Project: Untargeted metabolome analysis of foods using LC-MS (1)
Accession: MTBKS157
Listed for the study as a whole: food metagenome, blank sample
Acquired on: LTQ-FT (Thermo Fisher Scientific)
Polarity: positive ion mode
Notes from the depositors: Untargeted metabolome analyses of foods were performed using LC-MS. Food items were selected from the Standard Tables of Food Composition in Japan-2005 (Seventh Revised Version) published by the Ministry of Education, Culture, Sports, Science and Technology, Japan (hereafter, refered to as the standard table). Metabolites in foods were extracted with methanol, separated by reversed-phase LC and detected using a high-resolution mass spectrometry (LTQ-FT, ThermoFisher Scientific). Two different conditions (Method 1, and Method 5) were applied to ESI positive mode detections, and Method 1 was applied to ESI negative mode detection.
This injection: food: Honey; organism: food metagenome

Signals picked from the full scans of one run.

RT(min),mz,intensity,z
16.95,385.091,4.0e4,-
16.95,424.940,3.9e4,-
16.95,394.591,3.8e4,-
16.95,502.200,2.5e4,-
16.95,198.097,2.2e4,-
16.95,279.107,1.4e4,-
16.95,415.144,1.3e4,-
16.98,145.049,2.5e4,-
16.98,385.133,2.4e4,-
17.00,424.958,3.5e4,-
17.00,342.139,2.0e4,-
17.03,690.547,6.9e4,-
17.03,613.821,6.4e4,-
17.03,789.194,4.8e4,-
17.03,552.440,4.4e4,-
17.03,502.220,2.5e4,-
17.03,460.368,2.4e4,-
17.03,424.951,2.2e4,-
17.03,277.091,1.9e4,-
17.03,367.123,1.8e4,-
17.03,397.133,1.5e4,-
17.06,145.049,2.0e4,-
17.08,253.092,2.8e4,-
17.08,502.225,2.0e4,-
17.08,344.133,1.8e4,-
17.08,388.594,1.4e4,-
17.11,394.607,3.1e4,-
17.11,424.961,2.6e4,-
17.11,308.105,2.2e4,-
17.11,353.108,1.4e4,-
17.11,519.959,1.4e4,-
17.14,576.097,8.0e4,-
17.14,594.108,5.2e4,-
17.14,424.940,3.2e4,-
17.14,368.286,1.8e4,-
17.14,361.153,1.4e4,-
17.14,205.071,1.4e4,-
17.14,344.126,1.4e4,-
17.16,271.081,4.4e4,-
17.16,1109.379,1.9e4,-
17.19,385.133,1.9e4,-
17.19,344.133,1.5e4,-
17.22,613.840,5.5e4,-
17.22,552.457,3.3e4,-
17.22,427.144,3.1e4,-
17.22,424.971,3.1e4,-
17.22,308.105,1.9e4,-
17.22,240.107,1.7e4,-
17.22,487.155,1.6e4,-
17.24,738.150,7.4e4,-
17.24,613.831,7.2e4,-
17.24,594.108,7.0e4,-
17.24,789.203,5.0e4,-
17.24,552.448,4.5e4,-
17.24,394.611,3.6e4,-
17.24,460.375,2.6e4,-
17.27,738.148,2.8e4,-
17.27,223.081,2.2e4,-
17.27,325.101,1.4e4,-
17.30,217.071,1.6e4,-
17.30,460.114,1.4e4,-
17.33,424.935,3.0e4,-
17.33,394.582,2.8e4,-
17.33,381.079,2.7e4,-
17.33,451.144,2.3e4,-
17.33,427.144,2.2e4,-
17.33,385.133,1.6e4,-
17.33,368.277,1.6e4,-
17.33,391.283,1.5e4,-
17.35,613.812,6.7e4,-
17.35,298.061,2.3e4,-
17.35,325.101,1.7e4,-
17.38,394.594,3.3e4,-
17.38,297.118,1.9e4,-
17.38,541.140,1.4e4,-
17.41,920.678,2.3e4,-
17.41,145.049,2.1e4,-
17.41,295.102,2.0e4,-
17.41,235.081,1.9e4,-
17.41,469.119,1.7e4,-
17.43,613.793,6.3e4,-
17.43,265.092,5.3e4,-
17.43,789.159,4.7e4,-
17.43,394.584,2.6e4,-
17.43,613.776,2.0e4,-
17.43,690.499,1.9e4,-
17.43,789.136,1.8e4,-
17.43,277.091,1.7e4,-
17.43,240.107,1.5e4,-
17.46,1315.435,1.4e4,-
17.46,1109.415,1.3e4,-
17.49,469.154,2.7e4,-
17.49,355.123,1.6e4,-
17.52,451.144,2.4e4,-
17.52,198.097,2.3e4,-
17.52,502.216,1.8e4,-
17.52,240.107,1.4e4,-
17.52,368.284,1.4e4,-
17.55,690.516,6.5e4,-
17.55,247.081,3.2e4,-
17.55,394.589,2.9e4,-
17.55,261.097,1.9e4,-
17.60,327.117,3.7e4,-
17.60,613.785,3.5e4,-
17.60,385.091,3.5e4,-
17.60,552.407,2.4e4,-
17.60,298.062,2.2e4,-
17.60,709.265,1.5e4,-
17.60,502.190,1.4e4,-
17.63,552.425,3.9e4,-
17.63,469.154,2.8e4,1
17.63,1104.816,2.6e4,-
17.63,308.105,1.9e4,-
17.65,690.527,6.1e4,-
17.65,613.803,5.9e4,-
17.65,789.167,4.3e4,-
17.65,424.946,3.2e4,-
17.65,460.360,2.4e4,-
17.65,502.206,2.2e4,-
17.65,368.288,1.3e4,-
17.68,295.102,2.0e4,-
17.68,342.139,1.5e4,-
17.68,1109.451,1.4e4,-
17.71,297.118,1.3e4,-
17.73,502.211,2.5e4,-
17.73,427.144,2.1e4,-
17.73,384.149,1.7e4,-
17.73,237.097,1.6e4,-
17.76,613.825,5.6e4,-
17.76,690.552,5.3e4,-
17.76,789.199,3.8e4,-
17.76,424.963,2.6e4,-
17.76,1104.861,2.2e4,-
17.76,460.373,2.1e4,-
17.76,223.081,2.1e4,-
17.78,265.091,5.0e4,-
17.78,327.117,3.6e4,-
17.78,198.097,2.8e4,-
17.78,271.081,2.8e4,-
17.81,613.833,3.6e4,-
17.81,522.202,3.1e4,-
17.81,502.218,1.4e4,-
17.83,253.092,2.5e4,-
17.86,576.097,4.0e4,-
17.86,379.088,1.6e4,-
17.89,613.821,6.1e4,-
17.89,789.189,4.6e4,-
17.89,552.440,4.6e4,-
17.89,424.958,3.5e4,-
17.89,502.223,2.5e4,-
17.89,482.422,1.8e4,-
17.92,552.431,4.0e4,-
17.92,460.364,2.5e4,-
17.94,690.530,6.3e4,-
17.94,613.807,5.9e4,-
17.94,424.950,3.3e4,-
17.94,460.358,2.7e4,-
17.94,259.081,1.9e4,-
17.94,290.095,1.7e4,-
17.94,368.291,1.7e4,-
17.94,243.086,1.6e4,-
17.94,709.263,1.4e4,-
17.97,1381.015,3.1e4,-
17.97,685.238,2.1e4,-
17.97,325.102,1.4e4,-
18.00,552.424,3.6e4,-
18.00,920.701,2.3e4,-
18.02,789.172,4.4e4,-
18.02,424.946,3.0e4,-
18.02,145.049,2.4e4,-
18.02,298.062,2.3e4,-
18.02,502.205,2.2e4,-
18.02,469.119,1.7e4,-
18.05,198.097,2.9e4,-
18.05,381.079,2.2e4,-
18.05,295.102,1.8e4,-
18.05,308.105,1.6e4,-
18.08,613.779,4.0e4,-
18.08,789.136,2.6e4,-
18.08,394.576,1.5e4,-
18.08,384.149,1.4e4,-
18.08,1109.477,1.4e4,-
18.10,271.081,3.0e4,-
18.10,394.590,2.9e4,-
18.10,552.404,2.1e4,-
18.10,460.353,2.1e4,-
18.10,368.284,1.6e4,-
18.13,789.148,3.9e4,-
18.13,327.116,3.3e4,-
18.13,424.932,2.8e4,-
18.13,920.659,2.1e4,-
18.13,460.342,1.8e4,-
18.13,297.118,1.4e4,-
18.15,427.144,1.7e4,-
18.15,355.123,1.7e4,-
18.18,424.942,3.0e4,-
18.18,342.139,1.4e4,-
18.23,388.093,3.3e4,-
18.23,205.090,1.6e4,-
18.23,277.091,1.6e4,-
